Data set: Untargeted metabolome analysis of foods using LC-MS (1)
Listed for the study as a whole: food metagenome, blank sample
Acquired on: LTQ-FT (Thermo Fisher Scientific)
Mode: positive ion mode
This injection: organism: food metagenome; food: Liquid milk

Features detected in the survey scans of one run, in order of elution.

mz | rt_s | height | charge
642.698 | 649 | 4.0e4 | -
726.660 | 649 | 4.0e4 | -
332.843 | 649 | 4.0e4 | -
264.856 | 649 | 3.3e4 | -
878.609 | 649 | 3.2e4 | -
574.710 | 649 | 3.2e4 | -
558.737 | 649 | 3.2e4 | -
894.583 | 649 | 2.9e4 | -
364.791 | 649 | 2.8e4 | -
742.633 | 649 | 2.7e4 | -
674.646 | 649 | 2.7e4 | -
658.672 | 649 | 2.6e4 | -
790.688 | 649 | 2.6e4 | -
804.665 | 651 | 6.9e4 | -
856.678 | 651 | 5.2e4 | -
516.740 | 651 | 4.9e4 | -
684.664 | 651 | 3.0e4 | -
904.601 | 651 | 3.0e4 | -
1040.578 | 651 | 2.6e4 | -
888.627 | 652 | 4.7e4 | 1
820.638 | 652 | 3.5e4 | -
1024.602 | 652 | 3.5e4 | -
752.652 | 652 | 3.3e4 | -
972.589 | 652 | 3.3e4 | -
789.165 | 654 | 4.5e4 | -
258.899 | 655 | 8.5e4 | -
918.709 | 655 | 5.3e4 | -
920.705 | 655 | 3.9e4 | -
483.028 | 655 | 3.2e4 | -
566.989 | 655 | 2.8e4 | -
634.977 | 655 | 2.8e4 | -
614.948 | 655 | 2.7e4 | -
546.961 | 655 | 2.6e4 | -
934.684 | 657 | 6.7e4 | 1
1018.647 | 657 | 5.7e4 | -
698.910 | 657 | 3.9e4 | -
562.935 | 657 | 3.7e4 | -
551.016 | 657 | 3.1e4 | -
782.872 | 657 | 3.1e4 | -
394.591 | 657 | 2.8e4 | -
499.002 | 657 | 2.8e4 | -
630.922 | 657 | 2.6e4 | -
1088.632 | 657 | 2.6e4 | -
798.708 | 658 | 1.2e5 | 1
1102.608 | 658 | 3.8e4 | -
654.746 | 658 | 3.5e4 | -
1036.619 | 658 | 2.9e4 | -
613.815 | 660 | 6.8e4 | -
898.741 | 660 | 5.8e4 | -
730.816 | 660 | 5.7e4 | -
578.867 | 660 | 5.6e4 | -
1034.620 | 660 | 5.1e4 | -
646.855 | 660 | 4.6e4 | -
966.728 | 660 | 3.8e4 | -
846.727 | 660 | 3.8e4 | -
714.843 | 660 | 3.8e4 | -
764.762 | 660 | 3.5e4 | -
784.732 | 660 | 3.4e4 | -
952.656 | 660 | 3.3e4 | -
866.793 | 660 | 2.8e4 | -
765.713 | 660 | 2.8e4 | -
1034.715 | 660 | 2.8e4 | -
694.680 | 660 | 2.8e4 | -
494.906 | 660 | 2.7e4 | -
1018.742 | 660 | 2.6e4 | -
781.685 | 660 | 2.6e4 | -
646.759 | 661 | 1.8e5 | -
866.696 | 661 | 9.3e4 | 1
882.670 | 661 | 8.7e4 | 1
746.791 | 661 | 6.8e4 | -
950.657 | 661 | 6.6e4 | -
594.841 | 661 | 6.1e4 | -
662.829 | 661 | 6.0e4 | -
814.778 | 661 | 5.8e4 | -
510.880 | 661 | 5.3e4 | -
472.924 | 661 | 5.2e4 | -
882.765 | 661 | 4.6e4 | -
982.703 | 661 | 4.6e4 | -
830.752 | 661 | 4.5e4 | -
488.898 | 661 | 4.4e4 | -
762.764 | 661 | 4.4e4 | -
206.885 | 661 | 4.2e4 | -
914.714 | 661 | 4.1e4 | -
798.805 | 661 | 3.9e4 | -
428.820 | 661 | 3.9e4 | -
610.815 | 661 | 3.6e4 | -
848.724 | 661 | 3.6e4 | -
404.936 | 661 | 3.5e4 | -
336.949 | 661 | 3.4e4 | -
562.894 | 661 | 3.4e4 | -
1050.692 | 661 | 3.3e4 | -
1118.582 | 661 | 3.2e4 | -
832.751 | 661 | 3.1e4 | -
748.788 | 661 | 3.0e4 | -
320.975 | 661 | 3.0e4 | -
950.754 | 661 | 2.9e4 | -
916.712 | 661 | 2.8e4 | -
696.775 | 661 | 2.8e4 | -
420.910 | 661 | 2.8e4 | -
984.701 | 661 | 2.8e4 | -
998.676 | 661 | 2.6e4 | -
578.771 | 663 | 1.6e5 | -
274.873 | 663 | 1.4e5 | -
730.720 | 663 | 1.4e5 | -
510.784 | 663 | 1.3e5 | -
426.822 | 663 | 1.3e5 | -
494.810 | 663 | 1.3e5 | 1
746.695 | 663 | 1.2e5 | 1
830.656 | 663 | 9.0e4 | 1
898.645 | 663 | 7.8e4 | 1
816.680 | 663 | 7.0e4 | -
966.633 | 663 | 6.8e4 | 1
678.803 | 663 | 6.4e4 | -
580.769 | 663 | 6.1e4 | -
732.718 | 663 | 5.1e4 | -
1050.595 | 663 | 4.8e4 | -
190.912 | 663 | 4.4e4 | -
780.736 | 663 | 4.1e4 | -
526.854 | 663 | 3.9e4 | -
1066.665 | 663 | 3.2e4 | -
276.871 | 663 | 3.1e4 | -
1066.568 | 663 | 2.9e4 | -
190.911 | 663 | 2.8e4 | -
930.688 | 663 | 2.8e4 | -
662.733 | 664 | 1.6e5 | 1
342.861 | 664 | 1.3e5 | -
814.682 | 664 | 1.1e5 | -
678.707 | 664 | 1.1e5 | -
358.835 | 664 | 1.1e5 | -
613.787 | 664 | 1.0e5 | -
690.508 | 664 | 9.9e4 | -
789.149 | 664 | 6.8e4 | -
914.619 | 664 | 5.6e4 | -
982.607 | 664 | 5.4e4 | -
424.932 | 664 | 5.1e4 | -
394.581 | 664 | 5.1e4 | -
512.782 | 664 | 5.0e4 | -
596.744 | 664 | 4.5e4 | -
916.617 | 664 | 4.4e4 | -
998.579 | 664 | 3.7e4 | -
502.191 | 664 | 3.5e4 | -
984.604 | 664 | 3.4e4 | -
460.342 | 664 | 3.3e4 | -
1052.593 | 664 | 3.3e4 | -
344.859 | 664 | 2.9e4 | -
1091.717 | 664 | 2.9e4 | -
594.745 | 666 | 1.4e5 | -
762.668 | 666 | 8.1e4 | -
871.779 | 666 | 7.4e4 | -
787.817 | 666 | 7.3e4 | -
513.950 | 666 | 6.8e4 | -
619.894 | 666 | 6.8e4 | -
703.855 | 666 | 6.7e4 | -
551.906 | 666 | 6.4e4 | 2
855.805 | 666 | 5.8e4 | -
939.766 | 666 | 5.4e4 | -
680.705 | 666 | 5.2e4 | -
1023.729 | 666 | 4.5e4 | -
771.843 | 666 | 4.4e4 | -
920.683 | 666 | 4.4e4 | -
1039.703 | 666 | 4.3e4 | -
923.793 | 666 | 4.2e4 | -
1107.691 | 666 | 4.0e4 | -
360.833 | 666 | 4.0e4 | -
429.989 | 666 | 3.8e4 | -
528.756 | 666 | 3.7e4 | -
848.628 | 666 | 3.7e4 | -
839.830 | 666 | 3.1e4 | -
603.920 | 666 | 3.0e4 | -
957.739 | 666 | 3.0e4 | -
292.845 | 666 | 2.9e4 | -
520.713 | 666 | 2.7e4 | -
973.712 | 666 | 2.6e4 | -
442.796 | 667 | 1.1e5 | -
529.924 | 667 | 9.6e4 | -
635.868 | 667 | 9.6e4 | -
651.842 | 667 | 9.0e4 | -
719.830 | 667 | 8.9e4 | -
803.791 | 667 | 7.8e4 | -
887.753 | 667 | 6.6e4 | -
1127.632 | 667 | 6.0e4 | -
445.963 | 667 | 5.7e4 | -
819.765 | 667 | 5.3e4 | -
971.715 | 667 | 4.8e4 | -
846.630 | 667 | 4.7e4 | -
955.741 | 667 | 4.5e4 | -
362.001 | 667 | 4.5e4 | -
394.573 | 667 | 4.5e4 | -
764.666 | 667 | 4.0e4 | -
721.827 | 667 | 3.6e4 | -
805.789 | 667 | 3.5e4 | -
444.794 | 667 | 3.3e4 | -
780.640 | 667 | 3.1e4 | -
840.138 | 667 | 2.9e4 | -
653.840 | 667 | 2.8e4 | -
526.758 | 668 | 1.1e5 | -
377.975 | 668 | 9.4e4 | -
567.880 | 668 | 9.2e4 | -
610.719 | 668 | 8.4e4 | -
735.803 | 668 | 7.0e4 | -
694.681 | 668 | 6.1e4 | -
206.886 | 668 | 6.0e4 | -
903.727 | 668 | 5.2e4 | -
424.940 | 668 | 5.1e4 | -
920.585 | 668 | 4.5e4 | -
752.661 | 668 | 4.2e4 | -
612.717 | 668 | 4.2e4 | -
668.699 | 668 | 3.8e4 | -
461.937 | 668 | 3.7e4 | -
778.642 | 668 | 3.6e4 | -
855.763 | 668 | 3.4e4 | -
862.604 | 668 | 3.3e4 | -
569.878 | 668 | 3.3e4 | -
502.198 | 668 | 3.2e4 | -
930.591 | 668 | 3.2e4 | -
276.871 | 668 | 3.2e4 | -
619.852 | 668 | 2.9e4 | -
637.866 | 668 | 2.8e4 | -
905.725 | 668 | 2.8e4 | -
290.847 | 670 | 1.2e5 | -
684.673 | 670 | 7.0e4 | -
748.640 | 670 | 6.3e4 | -
448.762 | 670 | 6.3e4 | -
532.724 | 670 | 6.3e4 | -
545.898 | 670 | 6.1e4 | -
600.711 | 670 | 5.9e4 | -
516.749 | 670 | 5.9e4 | -
374.809 | 670 | 5.9e4 | -
458.770 | 670 | 5.5e4 | -
542.732 | 670 | 5.5e4 | -
784.609 | 670 | 5.4e4 | -
768.633 | 670 | 5.3e4 | -
583.854 | 670 | 5.1e4 | -
626.693 | 670 | 5.0e4 | -
852.596 | 670 | 4.4e4 | -
584.737 | 670 | 3.9e4 | -
528.756 | 670 | 3.6e4 | -
696.679 | 670 | 3.5e4 | -
613.689 | 670 | 3.5e4 | -
871.737 | 670 | 3.5e4 | -
432.788 | 670 | 3.5e4 | -
415.931 | 670 | 3.3e4 | -
686.670 | 670 | 3.3e4 | -
770.632 | 670 | 3.2e4 | -
936.559 | 670 | 3.1e4 | -
674.480 | 670 | 3.0e4 | -
1348.911 | 670 | 3.0e4 | -
544.729 | 670 | 2.9e4 | -
754.659 | 670 | 2.9e4 | -
602.710 | 670 | 2.7e4 | -
376.807 | 670 | 2.6e4 | -
613.818 | 671 | 9.5e4 | -
616.685 | 671 | 7.4e4 | -
326.845 | 671 | 5.4e4 | -
668.656 | 671 | 5.4e4 | -
424.952 | 671 | 5.1e4 | -
380.774 | 671 | 4.7e4 | -
410.806 | 671 | 4.2e4 | -
854.593 | 671 | 3.9e4 | -
578.729 | 671 | 3.7e4 | -
652.683 | 671 | 3.3e4 | -
584.695 | 671 | 2.9e4 | -
787.774 | 671 | 2.9e4 | -
364.801 | 671 | 2.7e4 | -
597.869 | 671 | 2.7e4 | -
500.734 | 673 | 3.9e4 | -
794.092 | 673 | 3.1e4 | -
513.908 | 674 | 3.9e4 | -
710.131 | 674 | 3.4e4 | -
465.041 | 675 | 9.1e4 | -
340.019 | 675 | 3.3e4 | -
859.130 | 677 | 3.8e5 | -
543.133 | 677 | 2.7e5 | 1
517.012 | 677 | 2.6e5 | -
843.156 | 677 | 1.8e5 | -
672.176 | 677 | 1.1e5 | 1
489.191 | 677 | 8.3e4 | 1
527.159 | 677 | 3.9e4 | -
596.136 | 678 | 3.8e5 | -
885.250 | 678 | 2.9e5 | 1
938.255 | 678 | 2.4e5 | -
682.137 | 678 | 1.5e5 | -
580.162 | 678 | 1.3e5 | -
843.093 | 678 | 1.1e5 | -
869.277 | 678 | 1.0e5 | -
964.821 | 678 | 9.5e4 | -
962.240 | 678 | 8.6e4 | -
750.201 | 678 | 8.6e4 | -
562.950 | 678 | 8.0e4 | -
1014.294 | 678 | 7.8e4 | -
519.210 | 678 | 7.7e4 | 1
562.070 | 678 | 7.6e4 | -
747.084 | 678 | 7.2e4 | -
1024.253 | 678 | 7.1e4 | -
1124.107 | 678 | 6.7e4 | -
1120.604 | 678 | 6.6e4 | -
561.193 | 678 | 6.3e4 | -
516.970 | 678 | 5.9e4 | -
560.319 | 678 | 5.9e4 | -
846.068 | 678 | 5.1e4 | -
839.158 | 678 | 4.2e4 | -
615.791 | 678 | 3.8e4 | -
424.958 | 678 | 3.8e4 | -
518.461 | 678 | 3.5e4 | -
483.071 | 678 | 3.4e4 | -
1353.991 | 678 | 3.4e4 | -
841.121 | 678 | 3.0e4 | -
957.117 | 678 | 2.9e4 | -
561.631 | 678 | 2.7e4 | -
1109.189 | 678 | 2.7e4 | -
760.274 | 680 | 1.9e5 | 1
404.177 | 680 | 1.1e5 | -
900.300 | 680 | 1.0e5 | -
448.167 | 680 | 1.0e5 | -
726.209 | 680 | 8.6e4 | -
1407.437 | 680 | 7.7e4 | -
325.112 | 680 | 7.1e4 | -
644.181 | 680 | 7.0e4 | -
552.430 | 680 | 6.9e4 | -
1407.941 | 680 | 6.1e4 | -
144.643 | 680 | 4.6e4 | -
1104.815 | 680 | 4.5e4 | -
1049.342 | 680 | 4.5e4 | -
708.176 | 680 | 4.4e4 | -
382.077 | 680 | 4.1e4 | -
518.835 | 680 | 3.6e4 | -
560.755 | 680 | 3.1e4 | -
1129.403 | 680 | 2.8e4 | -
441.101 | 681 | 2.1e5 | -
613.805 | 681 | 9.3e4 | -
475.178 | 681 | 6.6e4 | -
216.063 | 681 | 5.9e4 | -
424.946 | 681 | 5.3e4 | -
394.594 | 681 | 4.8e4 | -
1380.994 | 681 | 4.2e4 | -
446.133 | 681 | 4.2e4 | -
502.207 | 681 | 4.0e4 | -
489.194 | 683 | 2.3e5 | 1
388.182 | 683 | 1.7e5 | 1
344.127 | 683 | 1.3e5 | -
360.150 | 683 | 9.6e4 | -
705.188 | 683 | 8.3e4 | -
381.066 | 683 | 6.8e4 | -
418.193 | 683 | 6.5e4 | -
515.138 | 683 | 6.4e4 | -
789.166 | 683 | 6.4e4 | -
552.425 | 683 | 6.3e4 | -
137.052 | 683 | 4.6e4 | -
1388.959 | 683 | 4.1e4 | -
703.272 | 683 | 4.1e4 | -
460.356 | 683 | 3.5e4 | -
1047.305 | 683 | 2.6e4 | -
613.796 | 684 | 9.9e4 | -
707.175 | 684 | 6.4e4 | -
476.162 | 684 | 4.4e4 | -
325.113 | 686 | 1.9e5 | -
668.224 | 686 | 9.7e4 | -
381.087 | 686 | 3.4e4 | -
460.341 | 687 | 2.9e4 | -
432.172 | 689 | 1.7e5 | 1
344.127 | 690 | 1.7e5 | -
184.073 | 692 | 3.6e4 | -
526.191 | 693 | 4.3e4 | -
552.407 | 695 | 5.4e4 | -
394.580 | 695 | 4.0e4 | -
424.932 | 695 | 4.0e4 | -
502.187 | 695 | 2.9e4 | -
326.116 | 695 | 2.8e4 | -
690.499 | 696 | 8.8e4 | -
613.779 | 696 | 8.5e4 | -
991.339 | 696 | 8.3e4 | -
789.134 | 696 | 6.7e4 | -
552.400 | 696 | 5.9e4 | -
685.176 | 696 | 5.0e4 | 1
424.927 | 696 | 4.3e4 | -
1153.394 | 696 | 3.8e4 | 1
848.300 | 696 | 3.8e4 | -
462.183 | 696 | 3.4e4 | -
1361.479 | 696 | 3.0e4 | -
258.107 | 698 | 6.4e4 | 1
481.132 | 698 | 4.5e4 | -
258.113 | 698 | 4.5e4 | -
1360.978 | 698 | 4.1e4 | -
1171.404 | 698 | 3.7e4 | 1
845.074 | 698 | 3.0e4 | -
685.332 | 698 | 3.0e4 | -
1333.460 | 698 | 2.9e4 | 1
1009.350 | 699 | 1.9e5 | 1
1369.482 | 699 | 1.8e5 | 2
1027.361 | 699 | 9.0e4 | 1
829.285 | 699 | 6.9e4 | 1
137.051 | 699 | 6.6e4 | -
668.211 | 699 | 4.5e4 | 1
613.772 | 699 | 4.2e4 | -
460.325 | 699 | 4.1e4 | -
649.199 | 699 | 3.6e4 | -
559.447 | 699 | 2.9e4 | -
1343.871 | 699 | 2.8e4 | -
667.207 | 701 | 2.2e5 | 1
344.127 | 701 | 2.0e5 | 1
